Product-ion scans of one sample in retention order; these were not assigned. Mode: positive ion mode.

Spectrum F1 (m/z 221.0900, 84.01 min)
# Product m/z,Int.
137.1423,8.08
147.1127,6.32
151.1358,6.97
160.9311,33.89
165.0546,5.15
175.0189,20.28
179.0876,7.64
193.1414,8.07
203.0991,100.00
204.0562,7.10

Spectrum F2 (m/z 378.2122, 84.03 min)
# Product m/z,Int.
97.1359,14.29
99.0993,12.30
115.0312,10.82
157.0120,11.36
318.0858,17.25
342.2749,11.69
343.2114,30.85
359.3568,14.67
360.3728,100.00
361.2187,74.76

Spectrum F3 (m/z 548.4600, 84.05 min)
# Product m/z,Int.
306.1699,14.83
418.2407,15.90
449.4049,36.38
475.3789,20.40
488.3908,30.90
512.3046,11.55
513.2607,17.34
529.8165,10.99
530.4629,100.00
531.4308,44.95

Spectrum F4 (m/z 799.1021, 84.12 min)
# Product m/z,Int.
100.1119,12.35
146.9819,15.39
181.0829,8.25
184.0731,100.00
185.0769,6.03
429.0652,27.54
593.5837,9.56
739.5650,13.28
740.5661,4.88
782.6932,5.19

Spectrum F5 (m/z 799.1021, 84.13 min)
# Product m/z,Int.
184.1304,29.42
657.8146,15.73
711.7793,12.62
738.5930,15.56
739.7452,94.94
740.7184,44.57
741.6194,21.08
755.6501,14.92
780.8486,52.69
781.8043,100.00

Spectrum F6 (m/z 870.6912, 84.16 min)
# Product m/z,Int.
183.9834,100.00
573.5074,10.48
785.6110,13.56
810.7102,13.53
812.8104,10.02
834.5724,9.32
835.5137,8.36
852.1096,8.38
852.8076,38.13
853.8838,19.73

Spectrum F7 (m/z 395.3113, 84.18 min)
# Product m/z,Int.
95.1058,7.93
123.1510,9.56
151.1877,14.66
307.2937,7.32
335.2205,32.69
337.2972,7.40
349.2743,12.88
359.3691,19.81
377.3452,100.00
378.3510,11.58

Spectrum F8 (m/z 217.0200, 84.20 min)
# Product m/z,Int.
154.9720,34.79
155.8824,13.38
157.1290,100.00
158.1006,16.36
161.1388,13.96
173.0683,44.19
175.2106,26.34
175.9818,33.81
189.1941,17.83
199.1196,75.00

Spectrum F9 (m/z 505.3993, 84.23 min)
# Product m/z,Int.
341.2031,10.03
406.4559,9.69
417.3457,21.26
431.4075,11.57
445.3427,31.74
447.2927,28.88
487.4612,100.00
488.4259,21.34
496.9614,11.73
505.4065,78.27

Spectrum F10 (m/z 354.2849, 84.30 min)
# Product m/z,Int.
103.0429,100.00
175.0697,74.07
335.2220,1.35
336.3831,7.36
337.2218,31.03

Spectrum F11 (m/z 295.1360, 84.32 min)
# Product m/z,Int.
123.0711,7.53
207.0975,7.07
221.1503,4.83
235.0523,13.02
237.0862,100.00
249.1482,5.92
253.1453,6.67
259.2477,7.53
277.1534,87.30
278.1035,5.32

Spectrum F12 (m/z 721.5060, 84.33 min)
# Product m/z,Int.
100.1121,4.31
123.0419,5.70
178.0312,4.06
184.0732,100.00
185.0762,16.16
216.9962,4.17
222.9518,3.58
293.1625,3.84
298.1758,3.38
525.5978,3.65

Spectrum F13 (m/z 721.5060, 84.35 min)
# Product m/z,Int.
183.9521,38.55
533.3910,18.06
547.3701,19.39
573.5424,18.15
597.5411,18.26
661.4897,67.60
663.4817,24.88
685.6615,21.34
703.5175,100.00
704.6147,44.33

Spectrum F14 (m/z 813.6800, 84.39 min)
# Product m/z,Int.
184.0047,100.00
628.6696,15.34
673.7479,3.25
726.6772,2.69
728.5027,2.52
753.5898,5.83
754.6949,4.92
755.8011,4.17
795.7562,34.67
796.6750,4.21

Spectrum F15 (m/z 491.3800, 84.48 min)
# Product m/z,Int.
329.1459,8.18
392.2737,8.61
403.3590,14.66
417.3141,8.64
431.2821,34.01
433.3900,10.42
435.2654,16.39
455.2486,9.94
473.3698,100.00
474.4346,13.79

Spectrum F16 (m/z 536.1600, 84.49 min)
# Product m/z,Int.
149.0447,63.77
167.0552,12.46
221.0840,12.47
281.0510,82.62
299.0616,100.00
344.9760,29.22
359.0279,14.69
415.0364,35.69
417.8569,35.57
476.8699,19.24

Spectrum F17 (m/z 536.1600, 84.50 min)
# Product m/z,Int.
281.0760,24.11
417.9906,1.36
476.7534,3.42
477.6833,1.44
503.1419,35.69
517.4929,4.14
519.0737,100.00
519.7949,5.33

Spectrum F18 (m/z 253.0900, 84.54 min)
# Product m/z,Int.
100.1122,5.80
108.9266,43.07
116.9681,4.95
126.9372,12.04
132.9629,17.18
150.9735,4.19
168.9840,100.00
195.0359,8.17
211.0307,22.11
235.1673,3.94

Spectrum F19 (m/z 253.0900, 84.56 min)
# Product m/z,Int.
123.0616,5.96
168.9542,9.67
179.1125,4.86
193.0552,16.05
195.0310,22.96
207.2112,6.72
210.9537,100.00
217.1259,11.08
235.1205,62.01
236.0187,7.53

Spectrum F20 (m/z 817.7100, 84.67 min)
# Product m/z,Int.
183.9852,100.00
184.9723,27.25
186.1263,7.54
677.6295,6.95
757.4851,13.68
758.5839,6.41
798.7450,6.09
799.7242,52.49
800.8339,17.41
817.6996,48.24

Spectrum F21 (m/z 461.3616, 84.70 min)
# Product m/z,Int.
100.1124,6.42
149.0231,100.00
167.0327,3.42
195.0987,3.61
255.1203,11.61
269.1337,4.44
329.1541,6.27
387.1707,10.89
389.2485,3.78
415.9224,3.05

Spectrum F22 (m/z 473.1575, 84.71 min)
# Product m/z,Int.
103.0753,27.76
116.9680,17.10
195.0356,100.00
237.0823,40.33
255.1195,9.80
267.1200,11.99
281.1353,8.26
341.1574,8.71
361.1559,17.82
417.2181,24.11

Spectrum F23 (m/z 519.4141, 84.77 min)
# Product m/z,Int.
253.2299,8.83
255.1516,13.06
445.4536,14.44
459.3248,23.01
461.4086,21.74
483.5493,12.59
500.5945,12.65
501.5036,100.00
502.5130,19.96
503.3788,11.31

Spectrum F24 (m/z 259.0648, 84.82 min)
# Product m/z,Int.
149.0414,12.38
156.9709,18.95
159.0602,11.52
185.1055,16.85
199.1282,17.79
203.2397,7.07
213.1987,16.56
216.9455,54.30
241.1108,100.00
242.0601,34.08

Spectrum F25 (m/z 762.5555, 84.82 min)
# Product m/z,Int.
100.1121,75.83
124.9997,2.69
184.0731,100.00
185.0767,4.37
186.0774,1.47
495.2654,6.45
551.3271,10.33
607.3901,9.19
663.4543,2.47

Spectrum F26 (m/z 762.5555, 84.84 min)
# Product m/z,Int.
183.9816,31.23
184.9797,2.33
507.1600,2.22
577.6193,2.21
607.4243,9.42
621.6168,3.22
663.4581,100.00
664.5781,3.01
744.7322,7.17
745.7598,2.36

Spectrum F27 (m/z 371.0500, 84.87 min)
# Product m/z,Int.
106.0863,2.15
116.9680,14.42
159.0148,2.57
192.8971,1.92
195.0358,100.00
268.9497,8.76
310.9968,10.79
329.0070,11.67
353.0434,4.48
371.0547,5.40

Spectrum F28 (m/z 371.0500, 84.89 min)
# Product m/z,Int.
129.0518,26.32
147.0963,17.43
194.9598,30.52
241.1214,28.54
259.1606,92.43
311.0786,17.68
328.9685,100.00
352.3040,15.56
353.1809,48.56
355.0985,96.88

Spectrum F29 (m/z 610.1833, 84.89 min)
# Product m/z,Int.
149.0448,49.24
221.0842,56.40
239.0947,26.03
266.9989,17.47
281.0511,34.13
283.2634,18.80
285.0096,100.00
299.0617,45.90
355.0697,98.83
400.9843,27.29

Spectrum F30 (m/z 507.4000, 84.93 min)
# Product m/z,Int.
419.2062,9.11
447.3091,25.10
448.5057,12.79
449.7685,39.94
461.3890,16.49
462.3440,78.17
471.5335,13.81
489.3808,100.00
490.3586,14.26
507.4024,41.24

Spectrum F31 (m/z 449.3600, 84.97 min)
# Product m/z,Int.
99.0907,18.54
141.0624,68.21
142.0347,55.96
289.0804,38.45
290.1127,100.00
291.1124,98.88
308.0735,23.02
309.1558,33.25
389.2622,27.03
431.3386,78.86

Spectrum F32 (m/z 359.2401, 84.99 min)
# Product m/z,Int.
271.2052,12.37
285.2017,10.68
298.6864,12.95
299.2869,17.65
313.3519,11.46
314.2358,11.74
317.2664,10.59
341.2658,67.09
342.2246,17.46
359.2401,100.00

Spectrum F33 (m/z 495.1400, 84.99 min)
# Product m/z,Int.
100.1120,1.13
217.0178,1.31
259.0647,100.00
383.1400,8.39
439.2026,23.60

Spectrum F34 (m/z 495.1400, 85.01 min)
# Product m/z,Int.
259.0470,100.00
259.8196,3.63
407.3937,1.99
435.3398,6.03
437.3351,2.93
439.2120,30.44
449.5262,2.35
459.5562,2.25
477.4353,8.47
478.4472,1.88

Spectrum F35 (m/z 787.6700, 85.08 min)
# Product m/z,Int.
183.9975,100.00
184.9534,5.12
713.6760,4.16
727.6251,10.77
729.5760,7.26
751.6997,6.25
753.6256,4.20
769.1089,14.09
769.7253,49.05
770.6295,7.71

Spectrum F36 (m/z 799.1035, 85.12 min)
# Product m/z,Int.
184.0526,27.73
711.2289,11.77
711.9575,11.84
738.6580,11.65
739.6730,100.00
740.7734,42.87
741.7728,13.39
755.6837,22.64
780.7253,60.15
781.7975,83.35

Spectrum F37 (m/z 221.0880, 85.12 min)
# Product m/z,Int.
90.9525,2.40
102.9525,4.51
104.9681,11.99
116.9681,8.33
118.9837,100.00
132.9993,5.75
136.9943,2.20
161.0305,54.25
179.0412,20.94
221.0875,87.99

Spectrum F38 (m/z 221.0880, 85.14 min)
# Product m/z,Int.
137.1591,10.03
151.0748,13.59
161.0911,35.25
163.1470,22.38
165.1531,12.39
175.1585,9.97
177.1009,8.97
179.0874,17.47
203.1212,100.00
204.0283,11.49

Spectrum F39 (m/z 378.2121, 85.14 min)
# Product m/z,Int.
95.0853,46.45
97.0644,61.29
100.1120,67.37
123.0800,89.03
123.1177,66.10
125.0949,41.88
138.1667,42.58
155.1840,48.77
204.1380,49.89
360.2620,100.00

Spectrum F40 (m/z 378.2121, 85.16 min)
# Product m/z,Int.
97.0779,20.27
100.0931,18.07
115.0664,17.89
123.0723,24.09
248.1345,17.02
318.2211,41.78
319.0860,18.26
320.1824,17.82
360.2777,100.00
361.2718,95.23

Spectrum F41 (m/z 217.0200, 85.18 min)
# Product m/z,Int.
129.0286,16.44
155.1734,29.35
157.1464,80.18
157.9980,12.88
173.0429,54.05
175.1454,11.30
175.9868,48.49
185.1648,12.33
199.1660,100.00
200.1877,13.12

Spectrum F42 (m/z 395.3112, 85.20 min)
# Product m/z,Int.
109.1258,12.59
123.1223,11.86
151.1040,11.80
307.1612,11.73
321.2690,11.56
335.2249,25.63
349.3168,9.53
359.3405,27.03
377.2968,100.00
378.2402,19.76

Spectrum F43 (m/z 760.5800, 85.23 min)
# Product m/z,Int.
183.9865,100.00
281.0113,15.36
282.1206,8.28
283.0829,9.30
431.1754,6.41
503.2011,8.98
505.1341,20.80
619.6414,6.21
742.7312,22.20
743.5948,6.85

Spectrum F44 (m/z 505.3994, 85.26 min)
# Product m/z,Int.
417.5112,15.06
431.3574,20.28
445.3627,20.61
447.4171,28.15
459.4635,9.36
460.5193,15.83
463.0945,10.01
469.3307,29.32
487.4764,100.00
488.3976,18.84

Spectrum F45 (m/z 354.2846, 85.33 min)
# Product m/z,Int.
103.0966,100.00
175.0795,67.48
294.0449,1.00
335.2820,1.08
337.2844,29.66

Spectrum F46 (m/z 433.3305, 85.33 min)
# Product m/z,Int.
98.9842,100.00
100.1119,2.14
109.1012,1.96
123.1162,1.23
149.0232,35.33
208.9530,11.64
210.9501,13.98
212.9469,1.10
322.9163,1.85
415.3858,1.10

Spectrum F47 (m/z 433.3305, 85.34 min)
# Product m/z,Int.
85.1002,33.98
127.0203,52.93
141.0650,58.15
275.0686,97.61
289.0853,100.00
293.0739,22.89
307.1664,23.32
320.8733,65.48
322.8931,50.83
415.4232,17.93

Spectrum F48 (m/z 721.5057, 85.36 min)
# Product m/z,Int.
100.1121,7.88
177.0066,2.67
184.0730,100.00
185.0763,15.28
243.0527,2.86
293.7801,3.00
297.6761,2.67
438.0330,3.31
665.6490,3.11
692.0635,3.40

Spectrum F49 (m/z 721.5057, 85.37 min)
# Product m/z,Int.
184.0283,62.40
533.4049,21.37
591.4507,20.23
597.5035,21.43
661.4430,61.62
663.4159,40.77
685.5402,24.98
702.7690,17.45
703.6305,100.00
704.6539,30.42

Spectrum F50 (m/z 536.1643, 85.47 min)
# Product m/z,Int.
149.0448,57.62
167.0553,12.76
221.0842,12.48
281.0511,72.75
299.0618,100.00
344.9760,21.52
359.0281,16.08
415.0366,45.07
417.8571,26.73
476.8703,25.10

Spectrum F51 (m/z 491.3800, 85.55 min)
# Product m/z,Int.
391.1330,7.62
392.3010,10.68
403.1901,16.00
431.4026,33.52
433.3840,12.63
434.4770,6.93
435.2755,14.45
455.3667,11.20
473.2974,100.00
474.1453,20.19

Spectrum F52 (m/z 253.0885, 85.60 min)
# Product m/z,Int.
100.1122,7.25
108.9266,65.48
109.1013,4.75
116.9680,7.65
126.9372,13.95
132.9629,21.78
150.9737,4.57
168.9840,100.00
195.0359,6.07
211.0307,17.94

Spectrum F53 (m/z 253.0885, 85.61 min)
# Product m/z,Int.
123.1262,3.64
137.1437,5.62
169.0342,9.44
179.0862,5.87
193.0829,17.11
195.0444,22.47
207.1200,8.11
211.0161,100.00
217.1429,12.02
235.1461,59.72

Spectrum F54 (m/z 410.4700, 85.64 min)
# Product m/z,Int.
216.9558,100.00
311.1956,8.50
347.2205,9.94
350.2332,28.84
351.2881,10.39
353.2160,10.41
368.1974,10.56
369.1384,9.98
392.3246,78.13
393.2686,50.98

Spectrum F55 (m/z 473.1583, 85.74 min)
# Product m/z,Int.
103.0755,11.71
116.9682,16.52
123.0413,5.74
195.0359,100.00
209.0781,5.89
237.0830,35.25
255.1194,7.16
296.9429,5.41
361.1568,10.58
417.2198,15.83

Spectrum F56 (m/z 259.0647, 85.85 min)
# Product m/z,Int.
156.9942,21.73
175.1810,15.20
185.1756,15.36
198.2164,15.21
199.2076,43.33
215.1948,15.80
216.9894,87.40
231.2450,25.54
241.1912,100.00
242.2471,39.06

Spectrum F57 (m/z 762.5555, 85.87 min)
# Product m/z,Int.
183.9860,37.72
577.5955,3.21
607.4976,8.73
621.5969,2.71
663.4880,100.00
664.4302,3.18
702.7374,4.51
743.9302,2.57
744.7573,12.17
745.7600,4.76

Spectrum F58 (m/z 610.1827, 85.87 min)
# Product m/z,Int.
149.0448,14.34
221.0842,26.71
239.0948,11.94
281.0512,16.14
283.2634,8.51
285.0096,30.62
299.0619,17.93
355.0696,100.00
400.9843,12.24
415.0361,8.70

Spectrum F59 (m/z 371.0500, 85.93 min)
# Product m/z,Int.
128.9467,24.13
146.9239,22.49
194.9225,20.25
241.1006,25.85
255.0946,9.84
259.1366,84.08
311.0980,13.95
328.9647,100.00
353.1500,47.05
355.0365,95.51

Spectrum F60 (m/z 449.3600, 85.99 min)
# Product m/z,Int.
85.0912,23.30
141.1055,69.97
142.0790,60.30
289.1215,25.07
290.1259,100.00
291.1297,93.26
308.1947,22.08
309.2222,36.96
389.2231,32.89
431.3742,72.75

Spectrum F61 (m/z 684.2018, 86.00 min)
# Product m/z,Int.
149.0449,27.73
221.0840,36.11
225.0426,29.91
239.0944,14.99
285.0093,20.62
299.0618,14.90
341.0179,70.02
355.0695,57.96
359.0284,100.00
429.0889,34.91

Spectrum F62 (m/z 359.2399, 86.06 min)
# Product m/z,Int.
137.1091,16.41
255.1524,20.37
271.1827,34.30
285.2126,16.28
299.1656,44.47
313.2060,28.97
314.3118,15.04
317.1562,28.37
341.2224,100.00
342.2667,55.07

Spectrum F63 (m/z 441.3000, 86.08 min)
# Product m/z,Int.
269.1119,28.43
283.2064,39.68
309.1588,21.61
311.1747,29.39
353.1662,21.21
367.1269,31.01
381.1564,58.94
383.2212,19.16
423.2569,100.00
424.3260,41.30

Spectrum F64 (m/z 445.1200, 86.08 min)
# Product m/z,Int.
100.1120,25.92
149.0453,28.68
181.0835,33.28
195.0984,22.46
253.1416,24.68
255.1200,31.05
313.1625,40.46
341.0176,78.33
359.0286,100.00
371.2054,21.83

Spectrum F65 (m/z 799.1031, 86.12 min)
# Product m/z,Int.
100.1120,9.09
123.0411,6.68
144.8412,5.26
146.9819,13.13
184.0731,100.00
314.9254,10.10
429.0651,33.72
593.5631,5.36
685.1733,5.59
739.5616,12.95

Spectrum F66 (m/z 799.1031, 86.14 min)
# Product m/z,Int.
184.0037,25.47
657.6423,9.86
738.8997,17.40
739.5691,100.00
740.6266,37.53
741.5084,11.35
755.6055,31.13
763.7955,10.86
780.7703,57.74
781.7225,59.30

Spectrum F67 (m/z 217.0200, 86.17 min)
# Product m/z,Int.
146.9801,11.85
155.0563,35.03
156.9663,77.49
158.1589,9.28
161.1493,9.74
172.9994,33.15
175.1342,13.18
175.9508,42.97
185.0859,11.68
199.0465,100.00

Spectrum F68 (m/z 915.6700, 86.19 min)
# Product m/z,Int.
455.2824,2.52
469.3221,100.00
725.6030,2.14
830.7729,2.36
855.7219,11.08
856.6663,3.02
857.8186,3.60
896.9886,3.05
898.0160,8.46
898.8112,2.96

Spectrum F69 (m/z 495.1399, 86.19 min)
# Product m/z,Int.
100.1122,1.36
109.1014,1.05
156.9603,1.37
217.0175,2.00
259.0648,100.00
327.0779,4.90
383.1408,20.36
439.2030,32.98

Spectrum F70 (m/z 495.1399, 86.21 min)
# Product m/z,Int.
258.9955,100.00
421.3470,1.21
435.3667,3.12
437.2592,1.81
439.1948,26.90
450.4107,2.09
459.4517,1.60
476.3660,3.56
477.4142,8.65
478.4040,1.80

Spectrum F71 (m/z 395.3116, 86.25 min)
# Product m/z,Int.
123.0491,10.13
137.1218,7.69
151.0603,9.16
307.1540,11.04
321.2545,7.93
335.1870,25.32
337.2617,14.86
359.2871,20.12
377.2764,100.00
378.2353,19.95

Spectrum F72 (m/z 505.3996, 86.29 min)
# Product m/z,Int.
343.1687,7.78
417.2211,10.51
421.2787,8.84
429.2118,7.35
431.3387,9.03
445.3784,15.62
447.3731,12.66
460.3535,8.34
487.4554,100.00
488.3409,12.74

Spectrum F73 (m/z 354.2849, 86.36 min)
# Product m/z,Int.
103.0344,100.00
175.0662,73.83
335.3680,1.16
336.3703,7.34
337.2200,30.32

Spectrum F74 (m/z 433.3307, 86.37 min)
# Product m/z,Int.
85.0904,24.80
127.0332,59.67
141.0687,59.72
275.0979,86.38
289.0570,100.00
293.1187,27.91
307.1481,21.53
320.8964,67.53
322.8805,43.38
415.3232,21.67

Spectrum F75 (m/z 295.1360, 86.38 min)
# Product m/z,Int.
123.0228,9.56
149.1158,7.87
179.0782,5.76
235.1381,16.50
237.0429,100.00
239.1431,5.78
249.1616,7.18
259.1042,14.27
277.0895,90.48
278.1768,6.38

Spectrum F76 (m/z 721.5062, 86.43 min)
# Product m/z,Int.
184.0846,25.03
485.3509,19.03
533.5466,20.09
575.6852,25.54
591.4773,25.90
597.5942,22.78
647.4852,19.19
661.6183,77.50
703.5515,100.00
704.6306,26.11

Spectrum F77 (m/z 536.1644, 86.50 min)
# Product m/z,Int.
149.0448,54.79
167.0553,12.08
221.0841,13.35
281.0510,79.05
299.0616,100.00
344.9759,22.05
359.0281,15.45
415.0364,46.90
417.8571,24.48
476.8702,23.57

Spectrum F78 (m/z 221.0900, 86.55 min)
# Product m/z,Int.
90.9525,2.50
102.9526,5.20
104.9682,11.13
116.9682,8.76
118.9838,100.00
132.9994,5.82
136.9943,2.42
161.0307,55.13
179.0413,20.03
221.0876,88.48

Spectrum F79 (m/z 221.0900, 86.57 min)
# Product m/z,Int.
137.0930,7.57
147.0273,11.22
151.1233,11.31
160.9961,36.74
163.1153,21.63
175.2009,9.89
179.0649,15.21
193.1062,15.38
203.0913,100.00
204.1418,11.27

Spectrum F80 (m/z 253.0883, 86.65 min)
# Product m/z,Int.
100.1123,7.38
108.9267,86.91
116.9681,9.29
126.9371,15.34
132.9630,26.27
150.9735,6.79
168.9841,100.00
195.0361,5.96
195.1005,5.58
211.0309,18.81

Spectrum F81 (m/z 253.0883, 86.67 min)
# Product m/z,Int.
123.1221,5.28
137.1288,4.39
168.9612,8.18
193.0247,12.30
194.9938,18.05
207.1173,6.59
210.9903,100.00
217.2162,10.52
235.1548,63.33
236.0517,5.74

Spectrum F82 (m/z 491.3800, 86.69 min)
# Product m/z,Int.
392.2661,8.62
403.2334,16.05
417.3094,8.34
431.2784,35.01
433.3464,21.03
435.3935,18.42
446.3048,9.14
473.3270,100.00
474.3339,18.98
482.7345,15.67

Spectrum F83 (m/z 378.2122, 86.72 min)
# Product m/z,Int.
97.1297,15.26
113.0736,14.21
318.2794,34.50
320.2872,21.19
321.3668,13.78
322.2694,14.88
343.2783,19.65
359.3653,15.91
360.2899,100.00
361.2523,64.74

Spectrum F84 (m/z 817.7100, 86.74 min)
# Product m/z,Int.
184.0161,100.00
184.9923,22.07
632.8294,7.62
655.6643,5.52
757.7118,21.78
758.7562,5.84
759.6263,5.41
799.1581,9.10
799.8673,44.80
800.7750,11.58

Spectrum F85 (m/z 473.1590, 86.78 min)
# Product m/z,Int.
103.0753,15.94
116.9679,18.95
195.0358,100.00
237.0827,38.67
267.1207,12.90
281.1357,5.91
296.9433,7.10
325.1633,7.51
361.1577,11.13
417.2189,15.43

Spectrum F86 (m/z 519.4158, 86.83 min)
# Product m/z,Int.
313.1066,12.43
431.3462,11.98
445.3521,19.92
459.2983,31.71
461.3820,22.78
483.4167,10.78
500.7097,12.13
501.4348,100.00
502.3571,21.15
503.2904,9.92

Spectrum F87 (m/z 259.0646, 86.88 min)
# Product m/z,Int.
156.9937,20.35
185.1588,12.31
187.1031,10.61
199.0456,39.26
214.1797,10.91
215.1264,13.93
216.9974,72.56
231.2131,23.35
241.0998,100.00
242.1813,34.77

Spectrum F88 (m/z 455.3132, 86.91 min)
# Product m/z,Int.
267.0878,2.78
315.1661,2.40
325.1818,4.50
329.1357,2.61
381.1932,2.45
395.2199,6.03
397.3481,2.39
437.2872,12.02
438.3944,3.92
455.3176,100.00

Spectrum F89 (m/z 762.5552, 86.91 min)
# Product m/z,Int.
100.1122,69.34
124.9999,2.43
184.0732,100.00
185.0770,3.63
186.0774,2.04
495.2653,5.19
551.3282,10.95
607.3906,8.51
663.4519,2.03

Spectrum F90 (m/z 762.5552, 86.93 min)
# Product m/z,Int.
183.9566,28.15
505.3822,1.50
577.5158,2.67
607.4393,8.26
663.4966,100.00
664.4629,2.27
702.6110,3.00
743.6874,2.79
744.6592,10.08
745.7091,5.49

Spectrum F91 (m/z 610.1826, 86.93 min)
# Product m/z,Int.
149.0447,15.86
221.0841,28.15
239.0946,13.88
281.0509,14.90
283.2632,11.10
285.0095,30.47
299.0617,19.81
355.0695,100.00
400.9839,10.38
415.0362,9.08

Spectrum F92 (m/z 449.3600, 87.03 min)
# Product m/z,Int.
141.0682,77.69
142.0704,64.79
289.2050,36.45
290.1294,89.55
291.1908,100.00
308.1442,30.10
309.2265,31.49
389.1559,25.88
391.3042,19.73
431.2748,82.13

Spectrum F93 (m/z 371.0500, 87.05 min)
# Product m/z,Int.
128.9762,23.63
146.9989,27.69
195.0295,20.43
241.1689,21.51
259.0966,94.43
311.1767,14.93
328.9854,92.97
352.1936,13.49
353.1672,36.23
355.0060,100.00

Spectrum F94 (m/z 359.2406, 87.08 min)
# Product m/z,Int.
123.0311,20.00
137.0255,13.50
148.9837,15.98
271.1642,28.21
285.1849,19.58
299.1393,21.64
301.0730,19.54
317.0613,20.65
341.1667,100.00
342.2562,45.93

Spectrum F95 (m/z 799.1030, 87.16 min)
# Product m/z,Int.
123.0425,8.87
146.9823,11.43
181.0838,7.06
184.0731,100.00
185.0769,8.65
314.9273,7.90
428.0611,6.81
429.0658,42.36
739.5584,12.27
740.5577,6.79

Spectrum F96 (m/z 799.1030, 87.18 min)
# Product m/z,Int.
184.0683,20.85
429.1038,15.11
738.7882,17.49
739.6766,100.00
740.6006,53.96
755.5767,42.22
756.4480,16.95
763.7958,18.81
780.7916,61.74
781.7125,93.79

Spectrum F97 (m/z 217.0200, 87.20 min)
# Product m/z,Int.
154.9828,42.70
156.9718,100.00
157.9412,40.06
172.9985,57.76
173.9462,16.13
175.1745,42.26
175.9358,76.07
189.1464,18.14
199.0515,95.90
199.9830,18.23

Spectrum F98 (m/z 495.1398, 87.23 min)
# Product m/z,Int.
259.0443,100.00
383.0986,1.76
407.3333,1.48
421.3015,1.74
435.3720,5.54
439.2255,26.22
450.3885,1.62
459.4293,1.88
476.4252,3.77
477.3697,9.20

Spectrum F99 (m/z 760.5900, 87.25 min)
# Product m/z,Int.
184.0352,100.00
281.1143,12.02
283.1010,8.87
431.1803,6.51
503.1321,5.99
504.2246,6.91
505.1114,10.79
619.7670,7.62
742.5559,24.83
743.4818,9.62

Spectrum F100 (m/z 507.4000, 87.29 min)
# Product m/z,Int.
447.4018,32.54
448.3390,14.58
449.3858,17.38
450.0365,22.84
461.4650,21.00
462.4066,80.76
471.5096,19.75
488.8610,14.05
489.4899,100.00
490.3665,24.95

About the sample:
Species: Mus musculus
Instrument: LTQ Orbitrap Velos
This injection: method: lipidomics LC-MS/MS positive mode, LTQ Orbitrap Velos; time: 2 days; material: lung
Data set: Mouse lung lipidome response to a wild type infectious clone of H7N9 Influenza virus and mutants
